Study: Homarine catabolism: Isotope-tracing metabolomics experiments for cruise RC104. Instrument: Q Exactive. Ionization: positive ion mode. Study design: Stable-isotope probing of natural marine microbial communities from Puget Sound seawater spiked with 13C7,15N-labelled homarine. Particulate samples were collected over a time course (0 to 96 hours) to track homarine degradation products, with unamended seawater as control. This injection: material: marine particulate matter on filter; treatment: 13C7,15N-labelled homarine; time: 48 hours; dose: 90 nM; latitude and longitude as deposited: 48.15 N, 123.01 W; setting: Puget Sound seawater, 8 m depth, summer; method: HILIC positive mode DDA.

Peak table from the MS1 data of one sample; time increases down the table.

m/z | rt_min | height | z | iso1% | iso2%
128.9708 | 23.96 | 6.2e4 | - | - | -
374.8831 | 23.96 | 6.1e4 | - | - | -
791.7917 | 23.96 | 5.5e4 | - | - | -
180.9394 | 23.96 | 4.9e4 | - | - | -
160.0226 | 23.96 | 4.2e4 | - | - | -
128.9170 | 23.96 | 3.9e4 | - | - | -
254.9320 | 23.98 | 4.5e4 | - | - | -
637.7810 | 23.98 | 3.8e4 | - | - | -
123.6798 | 23.98 | 3.4e4 | - | - | -
210.0581 | 23.98 | 3.1e4 | - | - | -
254.9129 | 23.99 | 8.9e4 | - | - | -
212.0738 | 23.99 | 8.9e4 | - | - | -
418.8469 | 23.99 | 7.4e4 | - | - | -
335.9136 | 23.99 | 4.9e4 | - | - | -
629.8380 | 23.99 | 4.4e4 | - | - | -
93.0218 | 23.99 | 4.2e4 | - | - | -
62.9732 | 23.99 | 3.1e4 | - | - | -
442.8618 | 24.00 | 9.3e4 | - | - | -
352.8751 | 24.00 | 9.2e4 | - | - | -
215.0888 | 24.00 | 7.9e4 | - | - | -
833.7827 | 24.00 | 7.5e4 | - | - | -
126.0775 | 24.00 | 4.7e4 | - | - | -
111.0555 | 24.00 | 3.6e4 | - | - | -
253.9162 | 24.02 | 7.6e4 | - | - | -
426.8487 | 24.02 | 5.1e4 | - | - | -
198.1851 | 24.02 | 4.7e4 | - | - | -
571.8089 | 24.02 | 4.1e4 | - | - | -
677.8135 | 24.02 | 2.9e4 | - | - | -
488.8300 | 24.04 | 5.0e4 | - | - | -
425.8522 | 24.04 | 4.3e4 | - | - | -
312.8827 | 24.04 | 4.2e4 | - | - | -
123.7024 | 24.04 | 3.7e4 | - | - | -
480.8214 | 24.05 | 7.4e4 | - | - | -
336.8976 | 24.05 | 5.4e4 | - | - | -
186.9563 | 24.05 | 4.7e4 | - | - | -
250.0505 | 24.05 | 3.7e4 | - | - | -
129.0571 | 24.06 | 5.1e4 | - | - | -
294.9118 | 24.06 | 4.7e4 | - | - | -
113.0711 | 24.06 | 4.1e4 | - | - | -
266.9287 | 24.08 | 5.0e4 | - | - | -
604.8481 | 24.08 | 4.9e4 | - | - | -
843.8037 | 24.09 | 8.5e4 | - | - | -
126.1026 | 24.09 | 8.5e4 | - | - | -
140.0817 | 24.09 | 7.3e4 | - | - | -
687.8016 | 24.09 | 6.1e4 | - | - | -
124.0871 | 24.09 | 6.0e4 | - | - | -
228.9405 | 24.09 | 3.9e4 | - | - | -
124.0438 | 24.11 | 6.7e4 | - | - | -
128.8764 | 24.11 | 6.1e4 | - | - | -
242.9137 | 24.12 | 8.7e4 | - | - | -
86.0843 | 24.12 | 5.0e4 | - | - | -
234.0767 | 24.12 | 3.9e4 | - | - | -
84.9641 | 24.12 | 3.6e4 | - | - | -
637.7810 | 24.13 | 5.6e4 | - | - | -
227.9704 | 24.13 | 4.1e4 | - | - | -
96.0529 | 24.15 | 7.9e4 | - | - | -
245.0952 | 24.15 | 4.5e4 | - | - | -
128.9725 | 24.17 | 9.2e4 | - | - | -
128.9335 | 24.17 | 8.8e4 | - | - | -
128.9719 | 24.17 | 7.2e4 | - | - | -
588.8702 | 24.17 | 6.7e4 | - | - | -
128.9327 | 24.17 | 5.5e4 | - | - | -
97.0764 | 24.17 | 5.0e4 | - | - | -
198.1850 | 24.17 | 4.3e4 | - | - | -
488.8417 | 24.17 | 4.2e4 | - | - | -
123.6783 | 24.18 | 5.0e4 | - | - | -
480.8472 | 24.18 | 4.3e4 | - | - | -
561.8275 | 24.19 | 7.8e4 | - | - | -
813.7733 | 24.19 | 5.7e4 | - | - | -
360.8835 | 24.19 | 4.5e4 | - | - | -
216.0935 | 24.21 | 6.2e4 | - | - | -
100.1124 | 24.21 | 4.2e4 | - | - | -
416.8701 | 24.21 | 3.8e4 | - | - | -
63.1119 | 24.21 | 3.7e4 | - | - | -
546.7929 | 24.23 | 8.2e4 | - | - | -
623.3592 | 24.23 | 6.3e4 | - | - | -
736.8381 | 24.23 | 5.7e4 | - | - | -
65.0135 | 24.23 | 4.1e4 | - | - | -
123.7005 | 24.23 | 3.6e4 | - | - | -
729.7911 | 24.24 | 5.7e4 | - | - | -
571.8091 | 24.24 | 5.2e4 | - | - | -
129.0906 | 24.24 | 4.6e4 | - | - | -
128.5767 | 24.25 | 8.0e4 | - | - | -
83.5363 | 24.27 | 9.0e4 | - | - | -
812.8023 | 24.27 | 7.6e4 | - | - | -
739.8144 | 24.27 | 7.3e4 | - | - | -
214.9398 | 24.27 | 6.5e4 | - | - | -
77.0392 | 24.27 | 6.1e4 | - | - | -
613.3378 | 24.27 | 4.0e4 | - | - | -
129.0305 | 24.28 | 5.7e4 | - | - | -
602.8480 | 24.28 | 4.5e4 | - | - | -
118.0864 | 24.28 | 4.2e4 | - | - | -
128.8763 | 24.30 | 6.8e4 | - | - | -
819.7873 | 24.30 | 6.5e4 | - | - | -
598.8411 | 24.30 | 6.3e4 | - | - | -
159.0303 | 24.31 | 5.6e4 | - | - | -
294.9120 | 24.31 | 5.5e4 | - | - | -
865.2840 | 24.31 | 4.5e4 | - | - | -
609.8331 | 24.31 | 4.1e4 | - | - | -
455.8449 | 24.32 | 6.8e4 | - | - | -
62.9914 | 24.32 | 4.2e4 | - | - | -
63.1118 | 24.32 | 4.1e4 | - | - | -
656.8331 | 24.34 | 6.1e4 | - | - | -
113.0711 | 24.34 | 6.0e4 | - | - | -
180.9638 | 24.34 | 5.8e4 | - | - | -
91.0421 | 24.34 | 5.5e4 | - | - | -
532.8128 | 24.35 | 5.7e4 | - | - | -
854.7943 | 24.36 | 8.8e4 | - | - | -
611.3662 | 24.36 | 6.3e4 | - | - | -
637.7958 | 24.36 | 6.1e4 | - | - | -
556.8501 | 24.36 | 5.8e4 | - | - | -
65.0135 | 24.38 | 5.9e4 | - | - | -
292.8759 | 24.38 | 3.8e4 | - | - | -
93.0218 | 24.38 | 3.6e4 | - | - | -
86.0843 | 24.39 | 6.0e4 | - | - | -
253.9314 | 24.41 | 9.3e4 | - | - | -
813.7752 | 24.41 | 8.0e4 | - | - | -
645.8077 | 24.42 | 8.4e4 | - | - | -
128.9338 | 24.42 | 8.0e4 | - | - | -
187.9779 | 24.42 | 7.4e4 | - | - | -
290.9097 | 24.42 | 5.4e4 | - | - | -
97.0764 | 24.42 | 5.2e4 | - | - | -
75.1004 | 24.42 | 4.1e4 | - | - | -
129.0573 | 24.44 | 8.8e4 | - | - | -
697.3210 | 24.44 | 7.8e4 | - | - | -
740.7833 | 24.44 | 7.5e4 | - | - | -
124.0870 | 24.44 | 6.4e4 | - | - | -
502.8122 | 24.44 | 5.0e4 | - | - | -
102.0553 | 24.44 | 4.8e4 | - | - | -
572.8058 | 24.45 | 8.0e4 | - | - | -
396.8658 | 24.45 | 5.6e4 | - | - | -
62.9732 | 24.45 | 4.7e4 | - | - | -
824.7653 | 24.47 | 8.1e4 | - | - | -
444.8537 | 24.48 | 9.3e4 | - | - | -
86.0605 | 24.48 | 6.7e4 | - | - | -
400.8696 | 24.49 | 8.4e4 | - | - | -
583.8102 | 24.49 | 8.1e4 | - | - | -
707.3420 | 24.49 | 7.9e4 | - | - | -
709.7835 | 24.49 | 7.6e4 | - | - | -
77.0391 | 24.49 | 3.5e4 | - | - | -
504.8364 | 24.51 | 7.9e4 | - | - | -
426.8485 | 24.51 | 5.8e4 | - | - | -
886.7965 | 24.51 | 5.4e4 | - | - | -
78.0320 | 24.51 | 3.9e4 | - | - | -
128.8758 | 24.52 | 5.9e4 | - | - | -
554.8147 | 24.52 | 5.4e4 | - | - | -
538.8757 | 24.54 | 9.0e4 | - | - | -
625.7877 | 24.54 | 7.8e4 | - | - | -
507.3752 | 24.54 | 7.1e4 | - | - | -
567.8417 | 24.54 | 5.8e4 | - | - | -
102.0917 | 24.54 | 5.2e4 | - | - | -
123.6774 | 24.55 | 5.4e4 | - | - | -
142.0515 | 24.56 | 5.3e4 | - | - | -
603.8166 | 24.58 | 9.2e4 | - | - | -
160.9646 | 24.58 | 7.8e4 | - | - | -
571.3483 | 24.58 | 7.1e4 | - | - | -
84.9641 | 24.58 | 5.4e4 | - | - | -
886.7652 | 24.59 | 6.2e4 | - | - | -
844.3060 | 24.59 | 4.8e4 | - | - | -
99.5315 | 24.61 | 9.4e4 | - | - | -
777.7966 | 24.61 | 8.8e4 | - | - | -
216.0962 | 24.61 | 7.7e4 | - | - | -
637.7807 | 24.61 | 3.7e4 | - | - | -
224.9121 | 24.62 | 7.7e4 | - | - | -
545.8604 | 24.62 | 7.6e4 | - | - | -
531.8315 | 24.62 | 6.7e4 | - | - | -
80.9543 | 24.62 | 6.0e4 | - | - | -
62.9729 | 24.62 | 4.4e4 | - | - | -
672.3355 | 24.64 | 8.1e4 | - | - | -
615.8133 | 24.64 | 6.5e4 | - | - | -
870.7031 | 24.64 | 6.3e4 | - | - | -
166.0642 | 24.64 | 5.8e4 | - | - | -
761.7953 | 24.64 | 5.0e4 | - | - | -
242.9139 | 24.64 | 4.9e4 | - | - | -
106.0459 | 24.65 | 5.0e4 | - | - | -
128.9190 | 24.65 | 4.2e4 | - | - | -
159.0303 | 24.66 | 8.9e4 | - | - | -
143.0483 | 24.66 | 7.0e4 | - | - | -
714.3264 | 24.67 | 7.9e4 | - | - | -
746.7951 | 24.67 | 6.5e4 | - | - | -
823.2938 | 24.68 | 8.3e4 | - | - | -
670.8020 | 24.68 | 6.2e4 | - | - | -
62.9912 | 24.68 | 5.8e4 | - | - | -
611.3658 | 24.68 | 5.6e4 | - | - | -
124.0040 | 24.70 | 8.1e4 | - | - | -
123.0070 | 24.70 | 7.1e4 | - | - | -
892.7800 | 24.70 | 6.3e4 | - | - | -
751.7738 | 24.72 | 7.6e4 | - | - | -
123.6995 | 24.72 | 6.0e4 | - | - | -
454.8334 | 24.72 | 5.8e4 | - | - | -
740.8157 | 24.73 | 5.7e4 | - | - | -
791.3246 | 24.73 | 4.9e4 | - | - | -
864.8146 | 24.74 | 9.0e4 | - | - | -
63.1118 | 24.74 | 6.3e4 | - | - | -
252.0453 | 24.74 | 5.3e4 | - | - | -
128.8759 | 24.74 | 5.1e4 | - | - | -
251.9440 | 24.77 | 9.1e4 | - | - | -
749.3326 | 24.77 | 8.7e4 | - | - | -
168.3794 | 24.78 | 6.2e4 | - | - | -
442.8619 | 24.78 | 5.1e4 | - | - | -
215.0888 | 24.80 | 9.2e4 | - | - | -
824.7637 | 24.80 | 8.6e4 | - | - | -
78.0320 | 24.80 | 7.5e4 | - | - | -
665.3509 | 24.80 | 6.7e4 | - | - | -
697.8221 | 24.80 | 6.6e4 | - | - | -
83.0385 | 24.82 | 8.3e4 | - | - | -
594.8008 | 24.82 | 8.1e4 | - | - | -
163.0326 | 24.82 | 6.4e4 | - | - | -
86.0843 | 24.82 | 6.4e4 | - | - | -
823.2945 | 24.83 | 8.8e4 | - | - | -
851.7913 | 24.83 | 5.8e4 | - | - | -
821.3224 | 24.85 | 7.0e4 | - | - | -
129.0908 | 24.85 | 6.4e4 | - | - | -
123.6556 | 24.85 | 4.8e4 | - | - | -
865.2853 | 24.86 | 8.3e4 | - | - | -
613.3392 | 24.86 | 6.7e4 | - | - | -
625.7881 | 24.86 | 6.4e4 | - | - | -
106.0459 | 24.87 | 6.6e4 | - | - | -
546.7917 | 24.88 | 4.5e4 | - | - | -
143.0483 | 24.91 | 6.7e4 | - | - | -
683.8267 | 24.91 | 5.8e4 | - | - | -
